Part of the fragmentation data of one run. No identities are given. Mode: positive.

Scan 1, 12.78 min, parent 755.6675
```text
488.6558 <1000>
490.6535 <753>
486.6560 <506>
372.7386 <473>
432.6955 <445>
487.6953 <420>
299.0615 <382>
370.7452 <354>
430.6959 <333>
359.0324 <282>
434.6923 <267>
374.7339 <247>
281.0455 <237>
428.7010 <232>
316.7732 <204>
546.6219 <201>
415.0370 <193>
436.6897 <191>
256.8204 <188>
345.1390 <188>
431.7998 <188>
314.7762 <186>
544.6216 <186>
357.8733 <178>
430.0976 <168>
541.6738 <160>
251.1817 <153>
376.7252 <153>
382.7728 <153>
483.6946 <150>
503.1107 <150>
719.0710 <148>
225.1253 <145>
391.2626 <145>
341.0207 <140>
383.7613 <140>
```

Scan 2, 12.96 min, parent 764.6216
```text
550.6075 <1000>
430.6971 <600>
606.5716 <576>
488.6549 <565>
432.6953 <554>
490.6527 <525>
546.6157 <504>
604.5689 <387>
552.6002 <332>
604.5787 <332>
544.6169 <326>
374.7358 <308>
196.8665 <300>
256.8217 <297>
254.8250 <294>
258.8195 <273>
444.6775 <260>
312.7833 <255>
206.8929 <244>
486.6582 <241>
138.9061 <233>
372.7361 <228>
198.8617 <220>
370.7337 <215>
608.5598 <210>
434.6921 <204>
436.6891 <194>
548.6163 <188>
261.8693 <186>
240.0728 <183>
260.8265 <183>
548.7566 <183>
648.6926 <183>
432.7692 <180>
437.2884 <178>
602.5789 <175>
```

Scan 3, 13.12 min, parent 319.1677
```text
319.1667 <1000>
213.1130 <351>
237.1122 <194>
278.1374 <109>
107.0587 <104>
236.1044 <95>
198.0904 <79>
261.1143 <66>
263.1155 <66>
302.1454 <65>
202.0973 <63>
240.1148 <63>
279.0993 <63>
201.1122 <61>
136.0833 <60>
247.1714 <60>
171.0821 <59>
239.1250 <59>
114.1024 <57>
274.2586 <56>
303.1483 <56>
170.0618 <55>
233.1258 <55>
214.1027 <54>
204.1484 <53>
278.1647 <53>
201.0079 <51>
158.0661 <49>
220.0863 <49>
264.1321 <49>
308.1631 <49>
173.1004 <48>
317.1541 <48>
277.1037 <44>
300.1515 <41>
164.9754 <39>
```

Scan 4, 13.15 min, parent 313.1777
```text
230.1405 <1000>
254.1417 <309>
231.1510 <291>
255.1274 <262>
107.0553 <258>
237.1125 <218>
213.1091 <193>
157.0647 <171>
149.0612 <156>
311.1923 <156>
151.8087 <144>
212.1147 <144>
229.1365 <144>
196.0829 <142>
256.1393 <142>
146.0834 <140>
190.1146 <140>
150.0747 <138>
219.0111 <138>
145.0737 <135>
148.0890 <133>
132.0393 <131>
296.1522 <131>
187.1251 <129>
181.0621 <127>
270.1555 <122>
124.0881 <118>
161.0667 <118>
271.1734 <118>
135.0925 <116>
155.0614 <116>
197.0871 <116>
149.0876 <113>
240.1156 <113>
106.0388 <107>
161.1096 <107>
```

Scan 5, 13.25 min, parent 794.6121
```text
184.0724 <1000>
794.6006 <174>
185.0788 <143>
386.7843 <135>
386.7570 <133>
183.9704 <127>
425.1885 <119>
737.5178 <119>
465.0113 <117>
283.0446 <113>
158.9628 <111>
416.9002 <111>
226.9479 <109>
538.2864 <109>
210.1965 <107>
216.9279 <107>
308.8818 <102>
437.1958 <100>
456.8429 <100>
510.5165 <100>
592.6546 <100>
293.9430 <98>
487.0859 <96>
546.8430 <96>
528.0828 <94>
348.7743 <92>
384.3409 <90>
408.7458 <90>
479.2080 <90>
732.5757 <90>
260.8402 <88>
307.8451 <88>
460.7687 <88>
662.7200 <88>
277.1793 <86>
389.9849 <86>
```

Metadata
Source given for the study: Porites
Acquired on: maXis
Method: maXis QTOF
Project: Coral Interface Metabolomics
Keywords: Coral
Repository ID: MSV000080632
